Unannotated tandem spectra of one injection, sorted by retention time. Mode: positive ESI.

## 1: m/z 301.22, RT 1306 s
**Short (up to 10%)** 194.896 199.179 213.159 227.039 237.109 241.124 242.172 243.151 245.051 256.241 259.179 273.144 286.136
**Medium (10 to 40%)** 255.152 257.137 265.085 284.075
**Tall (over 40%)** 283.145

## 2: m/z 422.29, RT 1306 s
**Short (up to 10%)** 315.139 321.156 332.143 341.168 361.150 363.327 375.251 376.805 377.415 379.328 386.164 387.940 394.079
**Medium (10 to 40%)** 404.111
**Tall (over 40%)** 387.223 405.076

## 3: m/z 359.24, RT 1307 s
**Short (up to 10%)** 232.022 259.163 277.095 279.282 295.289 297.047 299.269 302.201 313.040 315.278 327.308 331.349 350.263
**Medium (10 to 40%)** 323.159 340.353 342.135
**Tall (over 40%)** 341.124 359.241

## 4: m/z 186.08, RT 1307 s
**Short (up to 10%)** 59.897 127.029 130.085 137.933 139.983 141.962 156.073 168.943
**Medium (10 to 40%)** 125.889 143.976
**Tall (over 40%)** 167.978

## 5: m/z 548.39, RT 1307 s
**Medium (10 to 40%)** 375.035 376.149 420.099 425.233 429.336 467.401 468.446 484.880 485.488 502.314 503.194 504.088 505.330 511.891 516.011
**Tall (over 40%)** 466.892 530.070 531.169

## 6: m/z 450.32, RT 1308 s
**Short (up to 10%)** 363.159 386.136 387.172 391.315 406.306
**Medium (10 to 40%)** 250.221 303.292 322.129 377.366 389.164 393.283 405.255 407.316 414.053 414.681 422.180
**Tall (over 40%)** 432.262 433.024

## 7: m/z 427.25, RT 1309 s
**Short (up to 10%)** 195.159 281.174 299.156 364.349 365.303 371.037 377.007 399.088 400.101 408.402
**Medium (10 to 40%)** 268.986 345.288 367.196 381.140 383.119 391.154 410.091
**Tall (over 40%)** 409.006

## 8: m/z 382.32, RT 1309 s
**Short (up to 10%)** 110.063 175.155 177.036 209.128 223.235 256.112 257.247 276.152 278.197 309.329 329.221 338.115 350.230 359.814
**Medium (10 to 40%)** 336.222 337.153
**Tall (over 40%)** 364.091 365.237

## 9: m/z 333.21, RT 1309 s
**Short (up to 10%)** 247.249 252.154 255.252 259.087 269.164 271.221 272.858 275.166 288.258 289.343 296.674 301.112 304.957 305.827 316.035
**Medium (10 to 40%)** 287.183 297.195
**Tall (over 40%)** 315.106

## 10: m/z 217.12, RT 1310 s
**Short (up to 10%)** 131.087 133.048 142.894 145.139 147.102 158.021 194.027 198.240 200.013
**Medium (10 to 40%)** 157.019 161.033 172.928 175.101 175.890
**Tall (over 40%)** 171.056 189.049 199.039 202.009

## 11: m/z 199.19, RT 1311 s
**Short (up to 10%)** 69.097 94.049 109.019 114.006 122.154 124.157 127.990 128.965 143.008 152.884 154.964
**Medium (10 to 40%)** 98.095 111.058 120.907 157.047 171.063 182.083
**Tall (over 40%)** 181.052

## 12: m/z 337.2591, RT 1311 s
**Short (up to 10%)** 209.075 212.934 221.256 231.026 249.279 250.996 257.232 263.200 267.291 273.140 275.105 294.171 309.150
**Medium (10 to 40%)** 255.285 291.129 301.209 320.207
**Tall (over 40%)** 319.041

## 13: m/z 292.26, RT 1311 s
**Short (up to 10%)** 135.891 178.130 183.106 189.875 215.161 217.166 229.287 232.126 233.112 236.153 246.966 248.209 250.208 251.208 264.197
**Medium (10 to 40%)** 275.096
**Tall (over 40%)** 219.115 274.089

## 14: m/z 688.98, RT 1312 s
**Medium (10 to 40%)** 448.381 460.019 478.252 532.654 536.050 565.980 624.889 626.391 630.327 643.108 644.367 645.313 647.156 651.841 653.211
**Tall (over 40%)** 627.415 670.255 671.196

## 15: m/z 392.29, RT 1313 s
**Short (up to 10%)** 148.991 177.003 179.127 242.210 246.146 304.271 310.349 313.238 332.051 346.037 348.261 349.158 356.163 364.374
**Medium (10 to 40%)** 334.234 347.204 375.077
**Tall (over 40%)** 374.139

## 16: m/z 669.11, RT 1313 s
**Short (up to 10%)** 212.062 301.118 649.650
**Medium (10 to 40%)** 519.224 531.070 541.509 555.548 557.405 566.035 588.526 602.963 605.039 611.246 624.899 634.099 650.449 651.922
**Tall (over 40%)** 651.148

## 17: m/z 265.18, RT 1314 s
**Short (up to 10%)** 121.033 162.941 176.899 205.016 207.127 219.040 220.977 223.078 229.233 233.138 237.040 248.166 248.829
**Medium (10 to 40%)** 181.091
**Tall (over 40%)** 181.993 247.104

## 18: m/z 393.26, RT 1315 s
**Short (up to 10%)** 149.137 183.900 255.216 265.069 277.324 305.273 319.301 320.246 333.212 348.065 351.290 357.090 362.285 375.898 393.257
**Medium (10 to 40%)** 347.102 349.281
**Tall (over 40%)** 375.070

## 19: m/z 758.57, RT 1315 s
**Short (up to 10%)** 250.250 488.083
**Medium (10 to 40%)** 306.203 479.860 562.448 579.789 606.986 639.942 656.407 713.528 714.440 715.171 723.368 728.148
**Tall (over 40%)** 570.048 631.060 678.158 740.585

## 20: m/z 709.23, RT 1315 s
**Short (up to 10%)** 407.142 581.788 621.528
**Medium (10 to 40%)** 279.003 381.238 417.242 582.325 587.452 623.211 649.558 663.317 671.610 673.792 677.169
**Tall (over 40%)** 645.306 665.291 690.429 691.124

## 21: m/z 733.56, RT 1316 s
**Medium (10 to 40%)** 377.282 519.259 605.278 644.909 695.335
**Tall (over 40%)** 335.169 412.337 479.321 551.167 643.283 651.458 689.009 690.518 691.898 705.279 714.863 715.377 716.514

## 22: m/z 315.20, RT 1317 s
**Short (up to 10%)** 167.143 205.118 219.227 227.177 237.158 255.179 258.986 271.118 273.176 282.950 298.060
**Medium (10 to 40%)** 241.207 269.182 270.140 279.019 287.182
**Tall (over 40%)** 187.133 297.070

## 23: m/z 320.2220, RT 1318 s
**Short (up to 10%)** 131.961 145.178 146.154 157.179 165.924 230.266 258.095 260.180 261.148 274.127 275.118 276.278 284.004 291.991 303.036
**Medium (10 to 40%)** 188.099 206.080
**Tall (over 40%)** 302.145

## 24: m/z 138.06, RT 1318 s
**Short (up to 10%)** 55.049 68.048 81.945 95.033 105.912 111.115 119.946 120.902
**Medium (10 to 40%)** 69.004 110.132
**Tall (over 40%)** 96.029

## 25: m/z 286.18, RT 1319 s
**Short (up to 10%)** 133.987 155.119 166.947 170.082 226.978 240.068 242.247 242.991 244.156 257.193 258.322 271.111
**Medium (10 to 40%)** 184.986 226.079 254.213 269.191
**Tall (over 40%)** 184.063 268.153

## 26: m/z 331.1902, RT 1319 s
**Short (up to 10%)** 123.057 163.186 203.129 207.229 221.081 233.279 243.157 267.062 273.218 277.210 287.132 288.330 303.132
**Medium (10 to 40%)** 271.202 285.037 295.228 314.278
**Tall (over 40%)** 313.161

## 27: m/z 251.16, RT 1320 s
**Short (up to 10%)** 135.041 145.084 151.031 175.145 178.162 187.140 207.221
**Medium (10 to 40%)** 132.897 149.061 173.131 189.243 195.148 209.129 233.982
**Tall (over 40%)** 177.041 191.133 204.955 233.066

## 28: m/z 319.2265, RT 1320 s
**Short (up to 10%)** 176.990 202.135 205.185 215.033 243.194 245.163 255.119 272.788 274.287 275.235 276.205 277.262 283.060 287.138 291.169
**Medium (10 to 40%)** 259.056 273.288
**Tall (over 40%)** 301.151

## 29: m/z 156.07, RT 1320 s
**Short (up to 10%)** 73.943 86.037 96.987 127.892 138.967
**Medium (10 to 40%)** 73.034 96.027 110.027
**Tall (over 40%)** 113.962 137.922

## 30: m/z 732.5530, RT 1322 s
**Medium (10 to 40%)** 254.134 362.192 476.443 549.738 586.955 668.951 674.529 675.196 686.947 689.261 703.286 715.504
**Tall (over 40%)** 454.498 477.325 524.981 696.936 699.686 714.262

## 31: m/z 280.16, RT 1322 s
**Short (up to 10%)** 112.974 180.149 219.226 220.139 225.061 235.219 244.109 245.200 247.993 252.007 253.264
**Medium (10 to 40%)** 148.968 149.895 234.135 263.143
**Tall (over 40%)** 166.980 167.915 262.125

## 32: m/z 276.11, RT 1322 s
**Short (up to 10%)** 168.129 187.970 189.126 190.161 216.133 219.921 233.935 240.174 246.079 255.004 257.180
**Medium (10 to 40%)** 206.237 230.056 230.921 244.136 248.124 259.218
**Tall (over 40%)** 258.052

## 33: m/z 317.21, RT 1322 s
**Short (up to 10%)** 149.175 187.163 189.236 192.056 204.987 239.101 241.230 243.154 253.114 257.191 275.232 280.919 285.894 289.166 300.075
**Medium (10 to 40%)** 271.190 285.184
**Tall (over 40%)** 299.152

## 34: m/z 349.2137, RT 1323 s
**Short (up to 10%)** 277.132 285.185 303.118 305.294 330.200 349.215
**Medium (10 to 40%)** 295.235 313.201
**Tall (over 40%)** 331.055

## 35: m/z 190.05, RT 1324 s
**Short (up to 10%)** 82.924 106.958 120.155 122.119 129.157 134.003 142.123 146.071 160.140 174.854
**Medium (10 to 40%)** 111.957 145.063 148.100 162.092 163.032 172.984
**Tall (over 40%)** 148.976 172.072

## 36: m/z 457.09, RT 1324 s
**Short (up to 10%)** 275.341 283.321 384.200 393.214 399.120 425.129 439.831 447.989
**Medium (10 to 40%)** 265.134 293.054 311.195 329.134 411.034 412.334 413.016
**Tall (over 40%)** 421.065 438.183 439.044

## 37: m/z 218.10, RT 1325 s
**Short (up to 10%)** 158.101 178.093 181.971 188.972 197.038
**Medium (10 to 40%)** 126.084 138.168 158.978 162.090 167.968 172.006 175.190 175.974 176.926 185.959 190.004 200.943
**Tall (over 40%)** 200.034

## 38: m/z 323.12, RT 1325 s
**Short (up to 10%)** 192.187 200.255 206.940 211.012 221.045 249.103 259.135 261.252 263.233 264.113 291.088 294.869 306.175
**Medium (10 to 40%)** 175.081 277.101 279.136 287.081
**Tall (over 40%)** 305.136

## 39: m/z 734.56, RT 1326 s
**Short (up to 10%)** 559.309 577.063
**Medium (10 to 40%)** 343.282 386.947 456.120 460.074 562.611 565.007 571.423 646.392 670.447 671.485 672.527 690.785 691.320 698.173 716.905
**Tall (over 40%)** 716.100

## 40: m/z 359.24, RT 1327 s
**Short (up to 10%)** 197.102 213.224 232.093 257.312 266.226 267.092 289.167 297.065 298.278 303.118 313.213 314.261 315.248 316.326 342.348
**Medium (10 to 40%)** 323.087
**Tall (over 40%)** 341.192 359.237

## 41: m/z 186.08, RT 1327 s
**Short (up to 10%)** 59.958 88.085 98.013 108.988 113.953 116.007 126.946 130.117 137.848 140.180 169.097
**Medium (10 to 40%)** 125.979 143.938
**Tall (over 40%)** 167.982

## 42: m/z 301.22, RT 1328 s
**Short (up to 10%)** 137.039 171.062 188.910 201.155 227.127 229.112 236.976 241.199 257.177 258.210 258.960 272.930 274.030 286.240
**Medium (10 to 40%)** 255.218 265.185 284.237
**Tall (over 40%)** 283.057

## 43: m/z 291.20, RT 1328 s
**Short (up to 10%)** 151.019 166.016 175.066 181.988 191.159 203.154 206.798 221.062 231.117 232.940 246.960 259.240 263.030
**Medium (10 to 40%)** 245.078 249.035 255.086 273.864
**Tall (over 40%)** 273.050

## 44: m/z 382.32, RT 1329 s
**Short (up to 10%)** 233.030 235.154 292.848 340.118 363.226
**Medium (10 to 40%)** 253.310 265.059 295.260 323.070 336.389 337.183 347.161 354.273 355.118 365.265 365.971
**Tall (over 40%)** 346.190 364.160

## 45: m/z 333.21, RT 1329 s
**Short (up to 10%)** 171.091 231.960 245.220 247.057 261.166 269.227 271.296 273.207 275.334 277.033 279.297 288.208 289.081
**Medium (10 to 40%)** 287.254 297.010 301.187 305.260
**Tall (over 40%)** 315.150

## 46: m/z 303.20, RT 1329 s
**Short (up to 10%)** 163.203 175.193 183.208 229.129 237.865 245.095 247.055 249.125 261.181 267.058 281.076
**Medium (10 to 40%)** 187.097 243.062 257.054 259.114 286.072 303.200
**Tall (over 40%)** 285.148

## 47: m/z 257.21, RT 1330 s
**Short (up to 10%)** 156.897 174.977 176.128 185.005 193.181 197.025 198.039 201.023 213.270 215.201 216.040 221.008 228.999 230.073 242.062
**Medium (10 to 40%)** 211.069 240.141
**Tall (over 40%)** 239.074

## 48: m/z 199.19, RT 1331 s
**Short (up to 10%)** 68.989 82.977 94.071 95.052 108.138 124.898 167.122
**Medium (10 to 40%)** 84.064 98.134 110.945 115.060 143.083 155.082 156.968 163.182 171.076 182.009
**Tall (over 40%)** 181.066

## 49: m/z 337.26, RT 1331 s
**Short (up to 10%)** 203.035 216.947 219.060 224.925 259.051 262.128 263.302 265.252 276.348 293.148 294.223 316.671 319.683
**Medium (10 to 40%)** 277.246 291.279 301.193 320.209
**Tall (over 40%)** 319.095

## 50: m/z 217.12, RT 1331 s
**Short (up to 10%)** 111.070 130.993 145.021 148.041 156.064 181.071
**Medium (10 to 40%)** 157.060 158.068 161.016 173.126 174.133 175.011 175.899 200.094
**Tall (over 40%)** 171.069 189.028 199.000 202.165

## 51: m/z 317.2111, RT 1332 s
**Short (up to 10%)** 175.198 179.154 216.194 230.160 241.215 244.235 246.222 256.095 283.188 288.096 290.176
**Medium (10 to 40%)** 257.992 272.055 272.834 276.318 282.155
**Tall (over 40%)** 300.241 301.236

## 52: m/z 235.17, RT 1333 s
**Short (up to 10%)** 133.014 147.098 150.012 153.151 161.138 163.177 173.063 190.077 191.042 207.156 213.759 218.223 220.041
**Medium (10 to 40%)** 175.070 179.090 192.203 193.167
**Tall (over 40%)** 217.024

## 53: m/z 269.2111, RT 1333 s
**Short (up to 10%)** 169.016 174.069 188.041 202.146 208.189 210.111 224.191 227.278 229.145 234.175 238.157 241.987 254.808
**Medium (10 to 40%)** 156.062 226.101 228.105 252.895
**Tall (over 40%)** 252.115

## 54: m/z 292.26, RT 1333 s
**Short (up to 10%)** 179.057 206.938 209.243 212.069 232.082 232.901 247.091 249.231 257.302 260.260 261.297 264.148 278.305
**Medium (10 to 40%)** 246.148 275.093
**Tall (over 40%)** 219.203 250.249 274.164

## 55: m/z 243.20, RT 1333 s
**Short (up to 10%)** 111.134 128.857 144.870 156.138 172.057 183.128 184.182 197.189 198.027 200.058 200.961 225.987
**Medium (10 to 40%)** 207.217 215.082
**Tall (over 40%)** 225.015

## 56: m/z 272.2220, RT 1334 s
**Short (up to 10%)** 212.108 216.203 218.167 225.951 226.838 229.162 230.985 240.129 240.995 244.234 255.158 257.048
**Medium (10 to 40%)** 254.147
**Tall (over 40%)** 89.905

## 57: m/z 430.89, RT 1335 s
**Short (up to 10%)** 210.796 303.260 355.214 358.744 369.434 373.082 386.184 394.149 395.007 395.733 402.270
**Medium (10 to 40%)** 208.974 385.046 387.242
**Tall (over 40%)** 318.902 320.846 412.207 413.155

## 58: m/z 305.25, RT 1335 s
**Short (up to 10%)** 164.086 171.113 179.146 180.819 187.118 213.035 229.113 247.143 260.238 263.062 277.105 278.097
**Medium (10 to 40%)** 163.019 245.088 259.070 269.271 288.201
**Tall (over 40%)** 287.118

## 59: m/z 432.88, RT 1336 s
**Short (up to 10%)** 208.958 240.909 349.104 370.244 379.271 387.166 400.034 416.065 416.706
**Medium (10 to 40%)** 210.919 318.679 371.009 388.172 396.200
**Tall (over 40%)** 320.864 322.836 414.142 415.089

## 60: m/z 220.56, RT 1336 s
**Short (up to 10%)** 170.116 175.950 190.067 206.208
**Medium (10 to 40%)** 147.085 161.190 162.061 174.129 175.099 177.203 178.027 178.986 191.112 193.125 204.023
**Tall (over 40%)** 192.076 202.080 203.063

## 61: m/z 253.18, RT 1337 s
**Short (up to 10%)** 122.941 137.110 153.005 167.118 175.105 189.219 208.181 211.121 220.966
**Medium (10 to 40%)** 151.143 193.034 197.107 207.244 217.089 218.144 225.284 236.066
**Tall (over 40%)** 235.109

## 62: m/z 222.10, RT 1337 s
**Short (up to 10%)** 83.079 87.990 118.891 139.030 152.139 164.100 166.045 167.025 177.209 179.148 194.140
**Medium (10 to 40%)** 147.906 163.155 176.041 178.051 180.121 203.168
**Tall (over 40%)** 204.067

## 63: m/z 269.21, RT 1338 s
**Short (up to 10%)** 154.937 159.075 162.982 167.140 187.122 197.194 209.069 209.967 213.089 226.266 227.156 233.160 237.293 241.071 242.199 252.236
**Medium (10 to 40%)** 223.010
**Tall (over 40%)** 251.078

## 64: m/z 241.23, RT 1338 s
**Short (up to 10%)** 154.869 161.195 173.008 179.137 181.986 191.152 196.007 208.969 210.208 225.966
**Medium (10 to 40%)** 185.087 194.905 198.991 205.222 213.023 213.964 223.940
**Tall (over 40%)** 223.013

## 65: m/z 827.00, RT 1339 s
**Medium (10 to 40%)** 290.250 699.444 751.701
**Tall (over 40%)** 297.360 311.165 398.281 402.147 444.205 475.527 523.662 551.866 666.448 710.420 740.952 755.422 783.286 808.162 810.142

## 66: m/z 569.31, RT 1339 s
**Medium (10 to 40%)** 317.283 350.404 417.410 437.333 441.324 455.984 483.208 496.167 497.465 511.536 513.438 524.575 533.321 534.089 541.004 541.836
**Tall (over 40%)** 551.067 552.116

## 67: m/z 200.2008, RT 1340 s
**Short (up to 10%)** 68.892 70.996 80.926 100.030 158.173
**Medium (10 to 40%)** 71.986 115.990 117.022 131.140 145.074 159.090 160.047 173.134 183.037
**Tall (over 40%)** 87.969 88.985 101.999 102.902

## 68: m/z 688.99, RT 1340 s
**Medium (10 to 40%)** 230.155 520.513 625.300 650.984 653.235
**Tall (over 40%)** 382.655 433.972 474.412 508.310 556.395 561.456 627.209 635.108 643.197 652.375 670.016 670.721 671.400

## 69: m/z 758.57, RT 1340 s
**Medium (10 to 40%)** 242.257 424.155 457.764 478.125 638.919 652.448 666.534 669.258 694.269 697.669 715.432
**Tall (over 40%)** 387.260 531.626 676.019 717.335 722.467 740.200 741.338

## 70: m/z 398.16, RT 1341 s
**Short (up to 10%)** 137.015 195.140 230.968 324.067 331.171 334.108 337.202 338.176 351.748 362.255 366.061 381.262
**Medium (10 to 40%)** 353.025 354.342 367.138 370.341 379.289
**Tall (over 40%)** 380.098

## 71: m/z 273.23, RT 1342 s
**Short (up to 10%)** 114.111 185.094 191.062 199.099 214.103 215.274 216.060 216.969 241.187
**Medium (10 to 40%)** 91.117 189.082 213.006 227.101 231.220 245.073 256.103
**Tall (over 40%)** 89.864 255.045

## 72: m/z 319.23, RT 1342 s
**Short (up to 10%)** 205.223 217.112 227.174 231.163 241.228 245.082 247.267 249.211 257.088 263.186 274.220 276.109 278.225 283.218 287.190
**Medium (10 to 40%)** 259.185 273.192
**Tall (over 40%)** 301.101

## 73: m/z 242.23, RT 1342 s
**Short (up to 10%)** 127.890 154.196 156.004 171.004 182.113 183.014 202.168 206.161 207.170 215.114 226.201 228.128
**Medium (10 to 40%)** 196.160 197.212 200.040 214.127 225.138
**Tall (over 40%)** 224.059

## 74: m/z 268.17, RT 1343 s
**Short (up to 10%)** 155.005 177.960 196.127 197.977 206.117 208.128 209.056 211.122 221.909 223.185 226.154 232.166 240.150
**Medium (10 to 40%)** 210.237 211.994 250.988
**Tall (over 40%)** 166.986 250.072

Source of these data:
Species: Ircinia campana
Mass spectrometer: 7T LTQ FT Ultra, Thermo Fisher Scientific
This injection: material: seawater dissolved organic matter extract; method: reverse phase LC, positive ESI, FT-ICR; treatment: inhalant reef water; setting: near-shore hard bottom reef
Project: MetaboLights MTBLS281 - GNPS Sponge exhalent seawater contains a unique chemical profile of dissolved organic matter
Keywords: Coral reef sea water
